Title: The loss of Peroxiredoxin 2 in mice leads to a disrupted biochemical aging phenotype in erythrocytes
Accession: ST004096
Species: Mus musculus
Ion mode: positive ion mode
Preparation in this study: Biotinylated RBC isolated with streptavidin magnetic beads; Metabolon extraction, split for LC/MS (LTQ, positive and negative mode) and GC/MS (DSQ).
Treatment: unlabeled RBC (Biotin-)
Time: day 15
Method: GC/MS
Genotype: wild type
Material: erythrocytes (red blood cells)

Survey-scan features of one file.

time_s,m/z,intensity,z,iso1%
923,194.4,6.5e4,-,-
923,177.1,7.7e4,-,-
923,118.5,6.2e4,-,-
924,268.0,6.2e4,-,-
924,266.4,6.7e4,-,-
924,97.0,6.6e4,-,-
925,253.1,9.2e4,-,-
925,132.6,1.3e5,-,-
925,204.2,9.9e4,-,-
925,312.1,6.3e4,-,-
926,344.0,6.2e4,-,-
926,145.5,6.1e4,-,-
926,194.0,6.1e4,-,-
926,146.7,1.9e5,-,-
926,250.7,6.1e4,-,-
926,210.1,8.4e4,-,-
926,117.1,7.6e4,-,-
926,401.0,7.1e4,-,-
926,328.4,6.1e4,-,-
927,204.4,1.0e5,-,-
927,253.1,6.3e4,-,-
927,249.1,9.5e4,-,-
927,431.3,6.2e4,-,-
927,428.9,9.3e4,-,-
927,95.3,6.6e4,-,-
927,279.7,6.4e4,-,-
928,205.1,1.4e5,-,-
928,72.3,2.5e5,-,-
928,279.1,7.6e4,-,-
928,96.8,7.2e4,-,-
929,119.0,9.3e4,-,-
929,161.1,7.2e4,-,-
929,177.1,1.3e5,-,-
929,145.9,9.7e4,-,-
929,114.9,6.5e4,-,-
929,431.1,7.6e4,-,-
929,87.0,6.6e4,-,-
930,71.1,6.7e4,-,-
930,340.3,1.1e5,-,-
930,279.7,9.6e4,-,-
930,131.0,8.4e4,-,-
930,210.1,8.4e4,-,-
930,204.1,7.6e4,-,-
930,77.2,7.4e4,-,-
930,197.2,6.2e4,-,-
930,356.0,7.8e4,-,-
931,96.6,1.1e5,-,-
931,146.0,1.3e5,-,-
931,268.3,6.3e4,-,-
932,328.2,7.1e4,-,-
932,295.2,6.0e4,-,-
932,428.8,1.4e5,-,-
932,268.0,1.2e5,-,-
932,78.1,7.5e4,-,-
932,132.2,6.7e4,-,-
932,220.6,6.1e4,-,-
933,222.5,8.3e4,-,-
933,401.0,7.8e4,-,-
933,329.0,6.3e4,-,-
933,218.9,6.2e4,-,-
933,279.2,7.7e4,-,-
933,69.1,7.3e4,-,-
933,55.2,6.9e4,-,-
933,343.1,1.8e5,-,-
933,103.0,7.4e4,-,-
933,145.2,6.6e4,-,-
934,265.1,1.5e5,1,25
934,328.2,9.4e4,-,-
934,71.2,6.5e4,-,-
934,176.1,6.0e4,-,-
934,96.6,7.5e4,-,-
934,280.3,1.5e5,-,-
934,354.8,6.1e4,-,-
935,193.9,6.2e4,-,-
935,177.1,1.5e5,-,-
935,253.1,6.1e4,-,-
935,148.8,1.1e5,-,-
935,134.0,1.1e5,-,-
936,283.1,2.0e5,-,-
936,72.1,1.4e5,-,-
936,416.1,6.9e4,-,-
936,87.1,6.2e4,-,-
936,221.2,1.9e5,-,-
936,205.1,1.3e5,-,-
936,414.9,8.8e4,-,-
936,222.2,7.3e4,-,-
936,89.2,6.2e4,-,-
937,204.4,8.5e4,-,-
937,116.9,7.4e4,-,-
937,327.0,1.5e5,-,-
937,430.2,7.3e4,-,-
937,194.2,6.5e4,-,-
937,251.2,7.9e4,-,-
938,133.1,2.5e5,-,-
938,117.3,6.5e4,-,-
938,401.0,6.2e4,-,-
938,429.2,1.7e5,-,-
938,131.1,8.0e4,-,-
938,179.1,7.2e4,-,-
938,266.3,6.8e4,-,-
939,328.1,6.1e4,-,-
939,205.7,2.2e5,-,-
939,326.1,1.2e5,-,-
939,299.0,6.5e4,1,28
939,268.2,7.8e4,-,-
939,354.4,6.9e4,-,-
939,219.2,6.1e4,-,-
939,280.4,1.7e5,-,-
939,59.1,9.5e4,-,-
940,190.6,1.4e5,-,-
940,163.1,8.4e4,-,-
940,343.0,1.8e5,1,16
940,222.2,6.9e4,-,-
940,431.2,6.8e4,-,-
940,134.1,6.1e4,-,-
940,132.0,6.0e4,-,-
940,192.1,1.5e5,-,-
940,264.8,1.0e5,-,-
940,96.8,7.4e4,-,-
941,204.7,1.1e5,-,-
941,279.7,8.3e4,-,-
941,299.1,6.2e4,-,-
941,93.1,6.3e4,-,-
941,194.1,8.2e4,-,-
942,249.1,9.1e4,-,-
942,268.1,8.6e4,-,-
942,132.3,8.9e4,-,-
942,121.0,6.6e4,-,-
943,203.6,7.6e4,-,-
943,327.8,7.1e4,-,-
943,220.4,6.9e4,-,-
943,299.2,7.2e4,-,-
943,82.3,6.6e4,-,-
943,87.1,6.2e4,-,-
943,117.1,6.1e4,-,-
944,428.9,9.6e4,-,-
944,95.2,6.0e4,-,-
944,135.1,1.1e5,-,-
944,197.1,6.3e4,-,-
944,72.5,2.8e5,-,-
944,190.7,2.5e5,-,-
945,325.1,1.6e5,-,-
945,354.9,1.3e5,-,-
945,325.9,6.9e4,-,-
945,72.0,1.3e5,-,-
945,146.2,8.2e4,-,-
945,266.1,6.5e4,-,-
945,179.1,6.2e4,-,-
945,204.1,8.1e4,-,-
946,280.3,1.4e5,-,-
946,91.0,6.0e4,-,-
946,355.2,1.6e5,-,-
946,430.1,7.0e4,-,-
946,253.1,8.4e4,-,-
946,284.2,7.3e4,-,-
946,204.6,9.0e4,-,-
946,134.5,6.6e4,-,-
947,205.1,1.7e5,-,-
947,178.1,7.4e4,-,-
947,117.0,6.1e4,-,-
947,265.1,1.3e5,-,-
947,356.1,8.3e4,-,-
947,340.3,8.1e4,-,-
947,328.1,7.2e4,-,-
947,266.5,8.5e4,-,-
947,401.1,7.0e4,1,40
947,134.0,6.6e4,-,-
948,103.0,6.0e4,-,-
948,342.1,1.9e5,-,-
948,95.5,8.7e4,-,-
948,163.1,6.8e4,-,-
948,324.7,9.1e4,-,-
948,249.1,8.3e4,-,-
948,251.1,6.9e4,-,-
949,415.1,8.4e4,-,-
949,190.3,9.0e4,-,-
949,267.8,8.1e4,-,-
949,356.1,6.7e4,-,-
949,119.0,8.5e4,-,-
950,329.0,7.8e4,-,-
950,428.8,9.1e4,-,-
950,192.1,9.0e4,-,-
950,280.2,9.1e4,-,-
950,415.2,7.7e4,-,-
950,295.0,7.6e4,-,-
951,430.2,7.6e4,-,-
951,179.0,6.2e4,-,-
951,134.1,6.1e4,-,-
951,146.2,1.3e5,-,-
951,189.0,7.8e4,-,-
951,338.8,6.4e4,-,-
951,220.8,9.5e4,-,-
951,253.1,9.5e4,-,-
951,269.1,6.2e4,-,-
951,284.2,6.2e4,-,-
952,328.1,7.7e4,-,-
952,356.3,7.4e4,-,-
952,132.2,6.9e4,-,-
952,279.6,6.9e4,-,-
952,146.7,2.3e5,-,-
952,357.2,7.3e4,1,26
952,223.1,6.4e4,-,-
953,280.5,2.1e5,-,-
953,326.1,8.7e4,-,-
953,75.1,2.1e5,-,-
953,197.2,7.5e4,-,-
953,133.0,2.4e5,-,-
954,344.2,6.3e4,-,-
954,72.5,2.8e5,-,-
954,415.5,8.3e4,-,-
954,343.1,1.2e5,-,-
954,210.1,9.0e4,-,-
954,96.7,6.5e4,-,-
955,430.1,7.6e4,-,-
955,59.1,6.8e4,-,-
955,279.1,7.4e4,-,-
955,105.1,6.5e4,-,-
955,55.2,8.6e4,-,-
955,146.1,9.5e4,-,-
955,163.1,8.0e4,-,-
955,190.2,6.4e4,-,-
956,129.1,8.1e4,-,-
956,72.1,1.3e5,-,-
956,340.0,8.9e4,-,-
956,310.5,8.2e4,-,-
956,415.1,9.2e4,1,36
956,284.0,7.4e4,-,-
956,417.2,6.4e4,-,-
957,146.6,1.8e5,-,-
957,251.1,6.4e4,-,-
957,149.1,1.2e5,-,-
957,249.0,1.0e5,-,-
957,194.2,8.3e4,-,-
957,219.2,6.6e4,-,-
957,87.3,6.0e4,-,-
957,221.2,1.8e5,-,-
957,269.1,7.0e4,-,-
957,57.1,6.7e4,-,-
957,280.3,1.2e5,-,-
957,96.8,9.2e4,-,-
957,266.5,7.4e4,-,-
957,253.3,6.0e4,-,-
958,328.1,6.3e4,-,-
958,55.1,6.3e4,-,-
958,340.6,1.6e5,-,-
958,295.2,7.2e4,-,-
959,354.8,1.5e5,-,-
959,77.1,7.7e4,-,-
959,325.9,9.7e4,-,-
959,115.0,6.2e4,-,-
959,72.2,2.0e5,-,-
959,119.1,9.3e4,-,-
959,326.3,8.1e4,-,-
960,297.3,6.7e4,-,-
960,146.0,6.3e4,-,-
960,192.2,1.1e5,-,-
960,356.2,8.0e4,-,-
960,132.0,6.3e4,-,-
960,162.9,7.2e4,-,-
960,401.1,7.0e4,-,-
960,428.9,1.1e5,-,-
961,279.8,7.6e4,-,-
961,340.1,6.9e4,-,-
961,223.2,6.2e4,-,-
962,205.0,1.5e5,-,-
962,132.5,1.0e5,-,-
962,163.1,6.8e4,-,-
962,131.1,6.4e4,-,-
962,253.1,6.3e4,-,-
962,148.2,1.4e5,-,-
962,134.1,7.5e4,-,-
962,135.1,9.8e4,1,12
962,284.9,9.1e4,-,-
962,326.0,7.5e4,-,-
963,280.4,1.1e5,-,-
963,179.1,6.1e4,-,-
963,415.1,1.2e5,1,19
963,295.2,9.7e4,-,-
963,428.4,6.9e4,-,-
964,96.5,1.5e5,-,-
964,266.3,7.5e4,-,-
964,328.1,6.1e4,-,-
965,190.1,6.9e4,-,-
965,178.2,6.2e4,-,-
965,205.2,1.5e5,-,-
965,251.1,7.8e4,-,-
965,95.8,8.6e4,-,-
966,146.4,1.5e5,-,-
966,118.9,6.8e4,-,-
966,197.2,8.1e4,-,-
966,222.2,6.8e4,-,-
966,165.1,6.6e4,-,-
966,194.1,8.0e4,-,-
966,190.1,6.0e4,-,-
967,97.0,8.4e4,-,-
967,344.4,7.4e4,-,-
967,115.1,7.7e4,-,-
967,343.0,1.2e5,-,-
967,402.2,6.2e4,1,43
968,401.2,1.2e5,-,-
968,222.8,6.5e4,-,-
968,219.9,6.3e4,-,-
968,430.2,6.1e4,-,-
968,132.4,1.0e5,-,-
968,149.1,8.8e4,-,-
968,103.2,6.4e4,-,-
968,162.9,6.2e4,-,-
968,249.0,1.0e5,-,-
969,71.8,8.9e4,-,-
969,295.2,7.4e4,-,-
969,356.1,8.2e4,-,-
969,357.2,7.7e4,-,-
969,329.1,7.6e4,-,-
969,204.4,6.8e4,-,-
969,251.1,9.0e4,-,-
969,103.0,6.5e4,-,-
970,324.8,1.3e5,-,-
970,431.2,6.7e4,-,-
970,339.9,8.6e4,-,-
970,189.2,7.4e4,-,-
970,145.6,8.2e4,-,-
970,119.2,6.2e4,-,-
971,146.5,9.8e4,-,-
971,340.4,1.2e5,-,-
971,253.1,6.3e4,-,-
971,205.2,1.7e5,-,-
971,219.1,7.1e4,-,-
972,251.1,8.4e4,-,-
972,59.1,7.4e4,-,-
972,103.0,6.9e4,-,-
972,267.1,1.7e5,-,-
972,189.2,6.2e4,-,-
972,430.0,8.1e4,-,-
972,134.0,7.7e4,-,-
973,190.4,7.6e4,-,-
973,132.5,9.6e4,-,-
973,203.1,6.5e4,-,-
973,72.3,1.8e5,-,-
973,96.9,9.1e4,-,-
973,69.0,6.3e4,-,-
973,71.9,8.7e4,-,-
974,280.1,1.1e5,-,-
974,209.9,6.8e4,-,-
974,78.2,5.9e4,-,-
974,428.7,1.1e5,-,-
974,251.1,1.0e5,-,-
974,325.6,6.8e4,-,-
974,431.3,6.6e4,-,-
975,77.1,6.5e4,-,-
975,339.8,6.4e4,-,-
975,325.1,1.4e5,-,-
975,135.1,1.1e5,-,-
975,145.5,7.1e4,-,-
975,253.1,6.4e4,-,-
976,268.2,8.8e4,-,-
976,295.1,6.8e4,-,-
976,220.3,6.0e4,-,-
976,189.2,6.0e4,-,-
976,239.2,7.4e4,-,-
976,131.1,6.6e4,-,-
976,55.1,6.0e4,-,-
977,342.1,1.8e5,-,-
977,96.0,2.3e5,-,-
977,283.2,2.3e5,-,-
977,115.1,6.8e4,-,-
978,355.1,2.0e5,-,-
978,282.9,1.6e5,-,-
978,266.7,9.4e4,-,-
978,210.3,7.1e4,-,-
978,340.0,6.0e4,-,-
979,96.7,9.5e4,-,-
979,72.0,7.4e4,-,-
979,205.7,2.3e5,-,-
979,197.2,8.5e4,-,-
979,266.2,7.2e4,-,-
979,134.0,6.7e4,-,-
980,145.8,6.2e4,-,-
980,252.8,6.0e4,-,-
980,401.1,6.0e4,-,-
981,221.2,1.7e5,-,-
981,223.1,6.1e4,-,-
982,192.7,1.1e5,-,-
982,343.0,1.3e5,-,-
982,190.6,8.4e4,-,-
982,132.1,8.4e4,-,-
982,134.7,8.1e4,-,-
982,339.8,7.4e4,-,-
982,431.1,7.0e4,-,-
982,279.1,7.0e4,-,-
982,249.1,1.5e5,-,-
982,327.2,1.1e5,-,-
982,194.1,8.9e4,-,-
982,264.5,6.0e4,-,-
983,146.1,7.5e4,-,-
983,78.1,6.8e4,-,-
983,149.1,8.3e4,-,-
983,339.0,6.3e4,-,-
983,399.1,6.3e4,-,-
983,416.4,6.3e4,-,-
983,197.2,6.0e4,-,-
